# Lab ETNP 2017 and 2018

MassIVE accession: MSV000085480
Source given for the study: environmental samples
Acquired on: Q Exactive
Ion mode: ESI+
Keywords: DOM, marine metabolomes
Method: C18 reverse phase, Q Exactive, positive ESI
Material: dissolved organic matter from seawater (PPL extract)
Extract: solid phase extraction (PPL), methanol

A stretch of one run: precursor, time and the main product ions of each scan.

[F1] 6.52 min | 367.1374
strong (>30%): 367.1364
medium (5-30%): 229.1229 247.0963 257.1166 271.1329 289.1439 303.1593 317.1394 335.1491 349.1656

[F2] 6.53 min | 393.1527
strong (>30%): 393.1520
medium (5-30%): 315.1226 315.1591 361.1264 375.1797
weak (<5%): 241.1235 255.1378 297.1126 333.1689 357.1692

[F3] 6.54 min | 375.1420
strong (>30%): 375.1412
medium (5-30%): 315.1591 357.1325 357.1703
weak (<5%): 269.1163 297.1111 311.1634 315.1225 329.1758 343.1169

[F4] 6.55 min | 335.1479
strong (>30%): 335.1469
medium (5-30%): 229.1227 257.1171 275.0924 275.1284 289.1433 303.1231 317.1381 317.1748
weak (<5%): 215.1066

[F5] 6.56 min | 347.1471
strong (>30%): 347.1469
medium (5-30%): 287.1278 301.1443 329.1380 329.1740
weak (<5%): 241.1219 255.0643 269.1170 287.1624 329.1009

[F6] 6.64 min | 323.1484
strong (>30%): 323.1470
medium (5-30%): 203.1062 217.1221 245.1176 259.1333 263.1277 277.1432 291.1222 305.1387 305.1746

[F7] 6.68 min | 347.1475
strong (>30%): 347.1469
medium (5-30%): 227.1069 241.1226 287.1287 329.1369 329.1736
weak (<5%): 259.1327 283.1694 301.1798 315.1221

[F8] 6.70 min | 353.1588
strong (>30%): 275.1279 353.1571
medium (5-30%): 173.0965 215.1075 247.1331 261.1125 289.1433 303.1226 321.1327 335.1490

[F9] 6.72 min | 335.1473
strong (>30%): 335.1469
medium (5-30%): 215.1065 229.1228 257.1183 289.1436 303.1224 317.1381 317.1744
weak (<5%): 215.0707 257.1539

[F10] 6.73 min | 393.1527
strong (>30%): 393.1516
medium (5-30%): 315.1592 343.1537 361.1271 361.1645 375.1411 375.1810
weak (<5%): 241.1227 315.1229 347.1857

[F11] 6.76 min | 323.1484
strong (>30%): 323.1469
medium (5-30%): 185.0953 203.1064 217.1226 231.1024 245.1171 263.1281 277.1433 291.1224 305.1383

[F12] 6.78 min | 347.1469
strong (>30%): 347.1467
medium (5-30%): 287.1269 301.1435 329.1377 329.1748
weak (<5%): 157.1012 241.1221 255.1382 269.1171 287.0915

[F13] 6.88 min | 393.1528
strong (>30%): 393.1517
medium (5-30%): 255.1383 269.1176 269.1535 315.1583 329.1759 333.1333 361.1265 375.1415 375.1801

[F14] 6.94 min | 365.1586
strong (>30%): 365.1573
medium (5-30%): 199.1114 227.1074 245.1177 273.1129 287.1277 305.1388 333.1336 347.1478 347.1862

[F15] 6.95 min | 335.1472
strong (>30%): 335.1468
medium (5-30%): 215.1065 229.1221 243.1381 257.1169 271.1695 275.1276 303.1235 317.1388 317.1756

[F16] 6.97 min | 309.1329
strong (>30%): 309.1313
medium (5-30%): 161.0964 189.0918 203.1063 231.1012 231.1370 249.1111 277.1066 291.1227 291.1592

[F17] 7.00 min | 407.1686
strong (>30%): 407.1675
medium (5-30%): 269.1184 375.1438 389.1554 389.1959
weak (<5%): 283.1322 311.1272 329.1376 347.1496 361.1644

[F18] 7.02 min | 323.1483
strong (>30%): 323.1469
medium (5-30%): 203.1070 217.1225 245.1174 259.1325 263.1281 277.1435 291.1224 305.1376 305.1749

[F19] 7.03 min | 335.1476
strong (>30%): 335.1466
medium (5-30%): 215.1070 229.1228 243.1381 257.1166 275.1284 289.1431 289.1797 317.1375 317.1745

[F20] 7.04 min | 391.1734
strong (>30%): 149.0234 391.1736
medium (5-30%): 167.0340
weak (<5%): 313.1067 313.1445 327.1582 331.1545 345.1689 373.1257 373.1640

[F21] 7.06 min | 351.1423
strong (>30%): 351.1415
medium (5-30%): 101.0598 273.1484 287.1642 291.1226 291.1584 305.1754 315.1587 333.1318 333.1703

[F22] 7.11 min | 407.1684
strong (>30%): 407.1676
medium (5-30%): 241.1221 301.1433 329.1733 343.1920 375.1437 389.1580 389.1999
weak (<5%): 109.0650 297.1486

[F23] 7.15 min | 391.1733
strong (>30%): 149.0234 391.1739
medium (5-30%): 167.0337
weak (<5%): 211.1120 313.1437 331.1178 331.1548 359.1486 373.1634 373.2032

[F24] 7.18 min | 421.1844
strong (>30%): 123.0806 177.0905 283.1342 359.1829 371.1494 375.1809 377.1570 389.1614 403.1723 403.2166

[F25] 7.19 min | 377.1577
strong (>30%): 377.1572
medium (5-30%): 331.1541 359.1860
weak (<5%): 257.1178 271.1329 299.0906 299.1280 299.1635 345.1335 359.1474

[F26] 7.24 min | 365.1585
strong (>30%): 365.1569
medium (5-30%): 259.1332 287.1275 287.1636 301.1794 319.1539 333.1324 333.1700 347.1483 347.1855

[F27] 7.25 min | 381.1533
strong (>30%): 381.1514
medium (5-30%): 243.1381 261.1126 275.1280 289.1076 303.1589 331.1540 349.1270 349.1655 363.1804

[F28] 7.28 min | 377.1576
strong (>30%): 377.1572
medium (5-30%): 313.1812 359.1859
weak (<5%): 285.1489 299.1623 317.1381 331.1529 333.1678 345.1325 359.1472

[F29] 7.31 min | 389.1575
strong (>30%): 389.1571
medium (5-30%): 371.1477 371.1861
weak (<5%): 219.1014 269.0810 283.1331 329.1371 343.1536 343.1896 357.1322

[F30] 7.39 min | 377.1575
strong (>30%): 377.1573
medium (5-30%): 299.1274 359.1858
weak (<5%): 257.1179 285.1132 299.1620 327.1604 331.1536 345.1315 345.1689

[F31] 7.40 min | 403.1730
strong (>30%): 403.1730
medium (5-30%): 325.1458 343.1537 359.1840 371.1478 385.1621
weak (<5%): 297.1461 325.1798 339.1956 343.1172

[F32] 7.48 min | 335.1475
strong (>30%): 335.1469
medium (5-30%): 187.1116 215.1067 229.1225 271.1699 275.1277 289.1429 289.1795 303.1227 317.1746

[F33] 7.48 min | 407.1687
strong (>30%): 407.1667
medium (5-30%): 301.1419 357.1332 363.1782 375.1406 389.1564 389.1978
weak (<5%): 287.1270 315.1584 371.1845

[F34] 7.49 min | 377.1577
strong (>30%): 377.1574
medium (5-30%): 299.1279 317.1750 345.1325 359.1481 359.1863
weak (<5%): 271.1327 299.1633 331.1533 331.1896

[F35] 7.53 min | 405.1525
strong (>30%): 405.1506
medium (5-30%): 123.0805 309.1483 327.1594 345.1322 359.1853 361.1603 373.1275 387.1405 387.1814

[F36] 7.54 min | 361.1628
strong (>30%): 361.1624
medium (5-30%): 301.1072 301.1426 315.1590 343.1536 343.1905
weak (<5%): 241.1231 283.1327 297.1488 329.1382

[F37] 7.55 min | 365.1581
strong (>30%): 365.1570
medium (5-30%): 245.1173 287.1640 301.1797 315.1585 319.1915 333.1314 333.1714 347.1477 347.1866

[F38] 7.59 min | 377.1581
strong (>30%): 377.1574
medium (5-30%): 239.1068 271.1331 285.1114 299.1284 317.1384 359.1469 359.1856
weak (<5%): 299.1653 345.1696

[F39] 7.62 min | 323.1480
strong (>30%): 323.1469
medium (5-30%): 203.1070 231.1021 245.1180 245.1545 263.1277 291.1229 291.1599 305.1383 305.1744

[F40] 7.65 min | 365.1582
strong (>30%): 365.1572
medium (5-30%): 213.1276 241.1225 287.1284 287.1646 305.1371 315.1583 329.1756 347.1471 347.1857

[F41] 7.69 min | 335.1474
strong (>30%): 335.1467
medium (5-30%): 215.1067 257.1163 257.1543 271.1688 275.1272 289.1433 289.1800 303.1225 317.1746

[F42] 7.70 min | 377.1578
strong (>30%): 377.1572
medium (5-30%): 271.1325 299.1290 299.1646 317.1395 359.1859
weak (<5%): 225.1284 313.1423 317.1743 359.1476

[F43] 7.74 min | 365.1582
strong (>30%): 365.1571
medium (5-30%): 273.1114 273.1490 287.1277 287.1637 301.1794 305.1383 315.1600 333.1326 347.1848

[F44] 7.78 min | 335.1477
strong (>30%): 335.1468
medium (5-30%): 215.1067 229.1224 257.1167 275.1303 275.1627 289.1790 303.1230 317.1372 317.1750

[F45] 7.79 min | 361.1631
strong (>30%): 361.1622
medium (5-30%): 241.1231 259.1689 283.1332 301.1432 315.1588 329.1371 343.1524 343.1901
weak (<5%): 269.1544

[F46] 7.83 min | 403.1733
strong (>30%): 403.1731
weak (<5%): 173.0965 185.0966 283.1712 311.1274 343.1912 357.1682 359.1867 371.1491 385.1624

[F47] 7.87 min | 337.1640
strong (>30%): 337.1623
medium (5-30%): 199.1118 217.1221 245.1172 245.1537 259.1332 277.1432 305.1381 319.1530 319.1914

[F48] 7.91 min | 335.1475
strong (>30%): 335.1467
medium (5-30%): 215.1069 257.1177 257.1548 271.1678 275.1283 289.1797 303.1593 317.1381 317.1751

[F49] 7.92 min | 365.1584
strong (>30%): 365.1571
medium (5-30%): 159.0808 241.1220 245.1179 273.1131 287.1323 305.1762 333.1326 333.1702 347.1854

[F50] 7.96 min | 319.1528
strong (>30%): 319.1525
medium (5-30%): 83.0493 171.1166 185.0959 227.1062 241.1219 259.0975 259.1328 287.1272 301.1807

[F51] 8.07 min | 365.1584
strong (>30%): 365.1569
medium (5-30%): 213.1268 227.1437 273.1494 301.1779 319.1890 333.1337 333.1707 347.1468 347.1847

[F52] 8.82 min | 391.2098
strong (>30%): 149.0234 391.2121
medium (5-30%): 167.0341
weak (<5%): 109.1010 123.0804 225.1285 313.1465 313.1806 359.1495

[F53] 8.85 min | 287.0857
strong (>30%): 100.0757 287.0861
medium (5-30%): 187.0097 254.9653 268.9808
weak (<5%): 227.0705 227.1074 240.9100 241.1591 269.1535

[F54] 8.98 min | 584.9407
strong (>30%): 116.0529 490.0131 492.0155
medium (5-30%): 75.0922 88.0217 148.0253 300.9477 342.9979 524.9825 526.9849

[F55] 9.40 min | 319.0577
strong (>30%): 242.2115 319.0581
medium (5-30%): 100.0757 187.0096 210.1853 255.2430
weak (<5%): 95.0855 113.0597 175.1482 225.1852

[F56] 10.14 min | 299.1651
strong (>30%): 187.0401 299.1646
medium (5-30%): 130.9774 243.1028
weak (<5%): 83.0106 95.0855 107.0855 128.0266 258.2798 282.2798

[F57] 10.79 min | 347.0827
strong (>30%): 347.0831
medium (5-30%): 95.0854
weak (<5%): 81.0700 83.0858 109.1010 121.1011 283.1683 306.2119 329.2454 332.0605

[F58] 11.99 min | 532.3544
strong (>30%): 321.1250 377.1874 433.2505 489.3120
medium (5-30%): 259.1548 265.0633 313.2744 497.3851
weak (<5%): 97.1010 107.0853

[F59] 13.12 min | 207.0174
strong (>30%): 115.9641 133.9746
medium (5-30%): 116.9719 156.9907 165.9910 184.0015
weak (<5%): 102.9562 138.9795 165.1138 207.0173

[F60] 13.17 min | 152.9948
strong (>30%): 89.0019 98.0072 100.0144 111.9683 112.0179 117.9594 129.9789
medium (5-30%): 88.0042 88.9524 135.9701

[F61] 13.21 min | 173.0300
strong (>30%): 122.0192 150.0141
medium (5-30%): 90.9032 99.0032 132.0035 149.9404 173.0300
weak (<5%): 97.0076 131.9297 145.0353
